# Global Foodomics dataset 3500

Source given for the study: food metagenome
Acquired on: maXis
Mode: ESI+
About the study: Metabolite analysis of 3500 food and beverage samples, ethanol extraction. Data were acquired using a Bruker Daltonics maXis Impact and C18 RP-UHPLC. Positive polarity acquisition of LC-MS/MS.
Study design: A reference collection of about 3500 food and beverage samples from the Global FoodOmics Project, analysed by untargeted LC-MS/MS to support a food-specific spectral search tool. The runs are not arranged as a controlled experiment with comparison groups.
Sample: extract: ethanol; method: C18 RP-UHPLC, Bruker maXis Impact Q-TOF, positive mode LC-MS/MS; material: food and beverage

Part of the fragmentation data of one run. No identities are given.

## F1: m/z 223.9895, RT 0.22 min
155.0193 999
143.0194 690
167.0196 343
185.0311 277
113.0094 221
101.0092 212
144.0217 207
203.0398 205
156.0208 200
97.0300 161
157.0180 155
145.0175 154
161.0298 147
173.0287 147
139.0243 143
157.0318 143
127.0271 134
82.9982 121

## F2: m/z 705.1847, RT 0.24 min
705.1846 999
543.1324 401
365.1054 105
544.1365 82
545.1334 46
264.0768 35

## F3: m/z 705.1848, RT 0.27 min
705.1843 999
543.1320 382
365.1059 259
544.1377 79
545.1333 51
264.0775 38
163.0623 34
203.0533 27
366.1109 24
145.0506 23
185.0430 20
407.1020 16

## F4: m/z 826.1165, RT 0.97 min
622.0287 999
188.0716 300
205.0972 144
623.0323 139

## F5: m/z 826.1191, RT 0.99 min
622.0287 999
188.0709 360
623.0339 170
205.0972 115
644.0142 46
209.0818 41

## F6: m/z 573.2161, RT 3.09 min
573.2148 999
411.1685 84
217.0807 49
324.1520 36
251.1239 36
311.1944 35

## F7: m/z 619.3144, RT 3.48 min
540.0063 999
477.9911 370
558.0159 321
475.9948 226
393.9723 221
455.9875 178
413.9765 158
415.9731 118
541.0089 96
331.9554 93
289.9437 85
351.9612 67
457.9833 54
290.9280 45
395.9656 42
329.9576 41

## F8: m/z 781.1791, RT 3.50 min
781.1788 999
479.1374 636
480.1383 141
779.3708 69
347.0921 56
84.0806 26

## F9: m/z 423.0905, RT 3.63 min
191.0710 999
233.0271 230
163.0754 140
192.0717 107
209.0784 66

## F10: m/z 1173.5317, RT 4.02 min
1173.5287 999
825.1865 169
326.1125 55
485.3243 51
826.1796 51
1027.5978 50
163.0613 49

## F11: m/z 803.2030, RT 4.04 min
177.0548 999
303.0504 390
339.1070 204
178.0572 106
321.0965 100
304.0543 57
127.0388 49
145.0281 47
340.1126 45

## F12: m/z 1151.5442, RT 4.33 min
439.3572 999
421.3452 621
141.0187 493
177.0399 459
159.0290 419
353.0725 387
457.3677 372
440.3625 318
317.0513 241
422.3495 233
335.0601 162
203.1775 130
381.3152 116
215.1764 114
163.0583 111
409.3477 111
458.3739 104
261.0616 89

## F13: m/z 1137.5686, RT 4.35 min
439.3572 999
421.3476 511
163.0605 415
440.3597 278
457.3682 254
615.3898 235
145.0508 198
381.3151 192
422.3516 187
141.0182 120
159.0306 116
597.3788 114
437.3456 113
409.3470 98
321.0844 96
189.1652 79
325.1122 77
205.1586 74

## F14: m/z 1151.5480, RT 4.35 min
439.3564 999
421.3466 648
159.0293 595
177.0398 543
457.3673 468
141.0188 429
353.0712 392
440.3627 329
335.0600 303
317.0520 208
422.3496 197
163.0597 193
145.0495 176
458.3723 169
321.0825 117
409.3470 102
261.0616 91
177.1632 87

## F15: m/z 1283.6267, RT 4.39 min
423.3613 999
163.0606 926
325.1137 539
441.3712 478
424.3668 416
145.0503 360
599.3950 299
442.3766 232
405.3530 225
339.0930 187
321.0832 179
617.4097 158
439.3579 148
581.3822 147
600.3950 145
421.3473 134
141.0183 111
127.0388 99

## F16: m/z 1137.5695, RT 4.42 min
439.3575 999
421.3470 765
440.3624 392
457.3675 242
422.3510 204
163.0616 184
141.0177 144
159.0302 142
145.0495 121
423.3615 103
409.3490 101
441.3633 96
203.1803 93
381.3139 89
177.1637 85
201.1631 79
149.1319 77
403.3353 75

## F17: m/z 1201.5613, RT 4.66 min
1201.5596 999
523.1229 175
1199.5394 65
205.0689 59
163.0615 40
439.3609 36
145.0497 35
524.1337 32
421.3450 29
187.0588 26
622.0322 20
701.4216 19
173.1302 18
321.0832 18
440.3593 17
1028.4712 16

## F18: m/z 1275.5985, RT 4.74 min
1275.5974 999
523.1268 220
1273.5907 154
115.0378 60
145.0480 53
424.3663 50
441.3738 48
1105.5803 47
423.3589 43
524.1376 38

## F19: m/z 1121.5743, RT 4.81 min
423.3629 999
424.3682 271
163.0601 245
441.3719 195
141.0178 139
405.3500 137
159.0276 131
145.0513 110
177.0403 106
217.1951 100
599.3984 98
203.1795 90
321.0820 73
406.3554 72
177.1635 60
189.1633 53
425.3708 47
582.3915 42

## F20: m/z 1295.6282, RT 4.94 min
423.3635 999
205.0707 711
441.3732 294
424.3656 292
163.0598 209
405.3532 201
599.3947 197
442.3768 108
217.1954 97
203.1790 89
159.0309 88
145.0499 84
321.0842 78
365.3215 73
406.3525 73
617.4037 67
127.0410 60
187.0613 59

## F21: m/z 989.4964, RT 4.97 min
453.3371 999
471.3471 949
163.0609 479
454.3395 388
472.3510 255
141.0190 231
145.0496 207
441.3352 185
435.3263 180
413.3039 172
203.1807 139
425.3416 119
629.3668 116
159.0288 109
407.3311 106
177.0421 105
436.3284 97
455.3414 88

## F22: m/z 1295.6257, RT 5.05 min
205.0709 999
423.3619 604
145.0497 224
424.3662 195
163.0607 182
405.3535 134
441.3727 130
599.3920 121
217.1954 93
127.0390 91
206.0751 79
581.3840 70
223.0801 69
617.4030 61
187.0595 60
321.0822 60
406.3539 59
159.0284 52

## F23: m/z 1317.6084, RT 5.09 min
1317.6090 999
205.0690 110
523.1276 101
1315.5897 56
817.4572 35
145.0498 33
622.0267 32
204.0867 31
120.0809 30
524.1447 29

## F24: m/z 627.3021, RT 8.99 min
624.0345 999
329.1582 312
123.0432 309
181.0838 307
209.0781 286
193.0852 240
197.0792 227
295.1519 207
341.1568 207
183.0647 205
137.0588 201
255.1211 199
323.1456 194
625.0396 193
123.0803 178
353.1628 177
369.1903 161
309.1320 160

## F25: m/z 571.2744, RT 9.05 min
123.0419 999
181.0826 676
329.1561 660
137.0574 625
255.1193 549
197.0787 500
195.0991 437
311.1471 393
183.0628 388
209.0792 378
267.1183 365
253.1425 319
123.0791 318
325.1638 317
211.0932 302
571.2728 290
313.1631 288
237.1140 275

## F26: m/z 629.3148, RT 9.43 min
123.0416 999
329.1585 976
181.0839 764
255.1197 739
137.0584 589
209.0792 538
195.0996 520
197.0780 494
341.1593 442
123.0797 421
311.1443 391
313.1624 384
193.0837 370
325.1645 335
237.1107 334
183.0645 312
295.1516 300
211.0936 277

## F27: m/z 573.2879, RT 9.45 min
329.1582 999
123.0422 682
197.0774 643
181.0842 612
195.1004 530
123.0808 502
209.0799 490
255.1219 478
137.0576 455
267.1203 449
237.1103 428
251.1283 355
313.1654 352
295.1503 334
183.0618 294
311.1514 280
325.1604 275
179.1035 263

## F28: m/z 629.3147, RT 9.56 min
329.1563 999
123.0419 714
209.0785 661
255.1207 588
237.1114 455
181.0849 439
137.0583 401
197.0786 381
341.1563 363
123.0802 328
253.1040 326
311.1480 324
195.1000 315
325.1659 306
295.1541 304
179.0690 296
369.1881 280
211.0938 254

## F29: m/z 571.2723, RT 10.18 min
123.0424 999
137.0576 531
181.0840 528
197.0787 503
329.1570 491
209.0788 463
123.0804 455
255.1200 372
313.1653 346
237.1106 340
195.0988 320
295.1523 306
253.1046 282
223.0935 250
267.1193 240
325.1646 238
193.0827 236
569.3007 228

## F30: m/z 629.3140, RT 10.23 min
329.1566 999
123.0420 665
209.0784 442
137.0575 441
181.0843 430
255.1199 426
195.0994 415
197.0788 354
341.1573 349
237.1098 348
313.1636 348
183.0627 336
323.1464 320
325.1638 290
123.0808 243
571.5064 243
223.0978 230
327.1401 220

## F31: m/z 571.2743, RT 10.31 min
123.0419 999
329.1586 842
123.0802 767
181.0839 728
237.1107 579
197.0783 575
137.0586 552
195.0990 543
255.1201 543
209.0789 489
193.0850 392
325.1618 392
97.0663 358
267.1206 354
313.1618 291
279.1244 284
183.0620 282
311.1492 279

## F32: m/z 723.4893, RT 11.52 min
551.3300 999
607.3914 969
495.2663 899
663.4529 587
608.3961 438
552.3313 394
496.2688 307
664.4548 248
685.4384 237
439.2047 146
553.3356 91
686.4401 85
609.3973 76
665.4626 75
497.2736 57
123.0813 51
440.2072 48

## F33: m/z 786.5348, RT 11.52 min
124.0871 999
607.3919 494
551.3298 446
663.4520 354
495.2667 297
552.3331 209
608.3926 187
664.4570 154
496.2688 91
125.0911 73
255.1198 70
209.0800 61
123.0414 55
609.4003 51
125.0619 49
137.0597 46
123.0803 45
181.0826 43

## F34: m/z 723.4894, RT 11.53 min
551.3290 999
495.2666 978
607.3911 872
663.4540 530
552.3311 365
608.3954 331
496.2701 293
664.4570 264
685.4344 204
439.2047 175
553.3337 80
686.4393 71
609.3961 69
440.2108 64
665.4608 59
497.2726 56

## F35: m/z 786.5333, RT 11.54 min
124.0873 999
607.3920 439
551.3299 431
495.2657 303
663.4524 297
608.3951 170
664.4553 149
552.3315 141
496.2697 103
125.0914 68
609.4000 48
439.2060 48
122.0963 45
123.0418 43

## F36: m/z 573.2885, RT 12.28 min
329.1579 999
123.0426 819
181.0843 794
255.1206 656
137.0569 602
197.0794 512
195.1003 352
209.0772 312
183.0635 305
295.1528 292
311.1512 289
571.2994 276
313.1632 267
267.1202 265
124.0877 240
211.0933 236
571.4684 205
179.1048 198

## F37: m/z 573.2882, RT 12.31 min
329.1559 999
123.0433 806
255.1198 772
137.0574 440
181.0829 418
197.0789 395
183.0641 360
195.0978 346
237.1099 343
193.0825 303
311.1470 296
295.1492 280
267.1196 269
313.1637 257
573.2841 241
325.1637 234
235.1315 230
138.0645 229

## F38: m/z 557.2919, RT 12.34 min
123.0419 999
181.0824 532
255.1212 496
197.0786 491
209.0777 473
137.0583 461
313.1634 365
223.0913 350
195.1007 340
253.1421 327
124.0870 311
177.0880 306
237.1094 301
267.1199 300
297.1327 280
311.1494 280
295.1523 263
251.1239 254

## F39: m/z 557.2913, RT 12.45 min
123.0427 999
181.0843 684
237.1088 618
255.1207 556
557.2916 511
223.0945 485
197.0780 457
329.1561 427
209.0782 421
195.1004 405
251.1276 405
235.1305 393
179.1039 390
183.0635 386
295.1159 360
193.0848 354
295.1536 340
313.1591 329

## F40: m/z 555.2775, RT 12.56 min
123.0424 999
181.0848 879
197.0785 486
295.1510 455
237.1092 454
183.0621 430
255.1204 421
137.0576 414
195.1003 406
209.0797 379
267.1198 376
309.1327 367
293.1367 336
235.1303 334
193.0825 333
253.1055 320
553.2994 318
179.0680 309

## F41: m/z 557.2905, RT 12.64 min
123.0415 999
181.0846 969
195.1007 609
255.1198 570
237.1113 565
209.0791 511
223.0950 503
295.1528 456
557.2896 440
197.0791 429
137.0583 413
251.1266 383
313.1658 334
311.1445 328
235.1304 327
193.0840 309
177.0884 296
253.1020 294

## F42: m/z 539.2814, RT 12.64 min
123.0418 999
237.1090 733
181.0833 610
209.0794 462
295.1511 462
539.2825 432
195.0988 405
193.0831 398
277.1408 338
293.1348 335
537.2950 332
223.0953 329
537.2670 315
351.1792 312
295.1187 300
251.1273 291
279.1204 286
307.1496 276

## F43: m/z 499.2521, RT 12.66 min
123.0429 999
255.1201 595
237.1097 573
181.0840 494
223.0948 456
197.0786 443
195.0987 394
183.0636 380
235.1310 361
209.0787 345
179.0678 342
177.0887 337
137.0579 323
267.1201 320
239.1235 277
253.1079 263
497.2439 246
295.1512 245

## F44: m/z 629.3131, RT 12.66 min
329.1579 999
123.0424 605
181.0851 421
255.1222 419
313.1614 377
197.0796 336
209.0798 324
195.1007 286
323.1499 269
341.1577 261
325.1622 248
183.0636 235
237.1097 234
137.0590 230
369.1906 217
311.1466 215
295.1512 207
627.3386 180

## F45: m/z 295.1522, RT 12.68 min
179.0687 999
237.1103 845
293.1352 200
235.0934 186
295.1504 164
238.1136 159
293.1726 156
195.1007 151
235.1315 149
207.1006 128
221.1146 124
163.0725 113
123.0439 105
223.0964 96
165.0506 67
275.1629 62
117.9624 61
123.0823 60

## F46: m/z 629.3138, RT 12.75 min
329.1579 999
123.0424 418
255.1209 375
237.1100 351
197.0804 309
181.0839 307
137.0579 288
311.1476 268
341.1562 261
209.0794 261
195.0973 254
323.1455 248
313.1643 246
183.0647 208
325.1622 197
223.0952 179
239.1264 167
327.1408 156

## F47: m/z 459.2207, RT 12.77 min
123.0422 999
255.1212 752
137.0574 543
183.0626 452
181.0832 402
197.0786 284
269.1380 249
209.0793 242
329.1560 200
165.0523 197
195.0998 193
457.3251 192
459.2188 188
179.0692 180
193.0827 179
251.1274 178
267.1205 175
239.0880 169

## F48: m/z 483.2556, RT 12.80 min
123.0421 999
237.1098 716
181.0831 670
193.0837 516
223.0943 476
209.0813 445
235.1298 418
195.0995 410
255.1207 403
295.1519 330
483.2544 297
481.2730 292
267.1205 290
137.0579 283
121.0621 280
197.0793 267
351.1789 261
481.2461 236

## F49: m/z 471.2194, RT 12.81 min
209.0782 999
123.0426 584
181.0834 466
255.1187 466
267.1200 338
193.0826 325
223.0943 322
237.1111 288
207.0990 278
197.0786 249
225.0741 237
253.1386 227
183.0615 218
295.1528 216
195.0994 214
469.2484 200
163.0738 197
279.1563 195

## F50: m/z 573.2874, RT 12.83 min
329.1558 999
123.0415 737
255.1207 591
181.0833 575
197.0786 454
137.0577 400
313.1630 350
195.0999 349
237.1109 345
267.1219 332
209.0787 315
251.1248 287
183.0622 287
311.1466 281
571.4758 269
179.0699 263
177.0886 242
211.0938 241

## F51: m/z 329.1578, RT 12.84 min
255.1220 999
183.0638 530
123.0410 528
181.0842 384
329.1561 364
197.0789 340
137.0576 308
138.0636 201
225.0755 151
121.0645 132
95.0479 125
256.1221 87
223.0981 86
165.0516 81
139.0762 78
195.1014 75
125.0205 74
221.0823 66

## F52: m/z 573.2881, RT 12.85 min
329.1572 999
123.0429 911
197.0787 764
137.0567 759
181.0839 746
209.0784 539
255.1207 535
311.1461 523
313.1617 498
193.0840 439
195.0998 434
237.1093 392
183.0631 383
223.0953 327
571.4713 325
271.1200 291
573.2864 264
239.0884 263

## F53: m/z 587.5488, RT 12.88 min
587.5483 999
329.1586 138
255.1204 101
123.0426 101
197.0786 73
209.0780 71
195.1004 63
313.1613 58
137.0579 58
181.0840 53
283.1158 43
183.0642 39
267.1214 39
223.0953 38
341.1558 38
325.1624 33
237.1092 32
585.4535 31

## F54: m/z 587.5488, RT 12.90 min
587.5485 999
329.1589 173
181.0841 100
123.0426 98
209.0783 86
197.0783 84
255.1200 73
137.0575 59
195.0999 55
341.1551 55
313.1620 53
183.0652 42
211.0926 41
237.1110 40
267.1201 37
295.1151 37
193.0820 34
281.1353 33

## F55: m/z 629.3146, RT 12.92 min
329.1570 999
123.0419 631
197.0793 500
209.0792 411
255.1209 397
181.0834 385
313.1603 365
325.1633 354
237.1106 326
323.1470 310
311.1457 305
193.0831 301
137.0575 292
195.0985 274
341.1563 264
251.1248 244
183.0632 230
269.1362 230

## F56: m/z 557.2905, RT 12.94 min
123.0421 999
181.0837 670
237.1112 478
295.1506 446
255.1204 398
311.1435 362
223.0942 342
137.0585 338
195.1007 338
197.0781 312
183.0618 300
251.1246 298
557.2939 290
267.1217 283
555.2859 280
179.0676 271
253.1414 258
193.0833 254

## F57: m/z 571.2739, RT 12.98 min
123.0424 999
329.1571 577
181.0835 548
197.0788 490
209.0784 412
255.1204 402
137.0591 383
313.1612 365
195.0996 353
237.1092 351
267.1190 311
569.2935 272
223.0949 270
369.1889 260
193.0867 253
179.0686 242
311.1443 241
221.1168 234

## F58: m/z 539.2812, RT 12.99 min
123.0420 999
181.0840 685
237.1098 596
235.1318 504
195.1004 485
193.0823 475
223.0944 401
282.2820 400
209.0787 386
295.1511 383
251.1264 346
137.0573 329
221.1151 316
207.1004 316
537.2984 313
267.1193 311
177.0891 281
293.1748 277

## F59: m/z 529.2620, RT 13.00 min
123.0421 999
209.0791 783
181.0839 627
197.0784 494
255.1204 479
267.1205 422
195.1005 394
283.1158 334
253.1053 330
329.1583 321
223.0942 319
137.0579 298
183.0620 290
529.2670 284
179.0683 262
323.1457 254
211.0938 235
325.1638 232

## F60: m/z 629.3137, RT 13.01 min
329.1575 999
123.0425 892
255.1196 649
195.0984 546
137.0572 541
209.0787 519
197.0791 509
181.0845 475
341.1579 471
323.1457 458
295.1526 457
237.1120 417
183.0642 370
327.1411 351
313.1616 334
325.1628 310
251.1248 307
311.1451 304

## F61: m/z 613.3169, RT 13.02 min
329.1571 999
123.0422 752
181.0832 729
255.1197 597
137.0583 591
209.0787 552
295.1523 540
237.1100 533
311.1466 474
341.1565 414
251.1257 413
195.0995 393
313.1631 393
193.0838 381
183.0634 350
253.1044 350
223.0939 328
267.1214 325

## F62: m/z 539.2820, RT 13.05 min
123.0424 999
181.0841 800
295.1516 630
193.0830 609
277.1400 582
195.1005 581
235.1305 575
223.0941 534
237.1108 533
197.0791 480
282.2791 460
177.0892 460
267.1194 425
539.2816 422
137.0574 416
209.0804 410
293.1741 360
251.1239 358

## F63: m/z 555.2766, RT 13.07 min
123.0424 999
237.1110 583
195.1002 575
209.0783 526
181.0841 435
137.0569 390
183.0640 370
295.1523 370
255.1215 370
193.0842 349
197.0793 346
179.0686 328
251.1261 328
253.1035 310
177.0888 310
223.0951 293
235.1302 285
267.1196 282

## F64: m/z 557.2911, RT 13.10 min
123.0423 999
181.0849 651
237.1100 635
195.0991 581
255.1224 508
295.1523 496
197.0789 474
223.0948 442
209.0793 432
137.0581 415
267.1208 398
235.1308 386
311.1466 356
193.0844 319
239.1268 319
251.1264 307
253.1040 304
313.1631 299

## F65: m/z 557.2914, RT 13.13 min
123.0420 999
181.0847 694
255.1200 523
197.0792 486
237.1109 475
195.0995 469
137.0581 442
555.3108 408
193.0842 390
295.1514 336
223.0952 331
235.1315 297
209.0788 293
281.1363 269
295.1175 268
253.1050 263
309.1313 260
557.2908 244
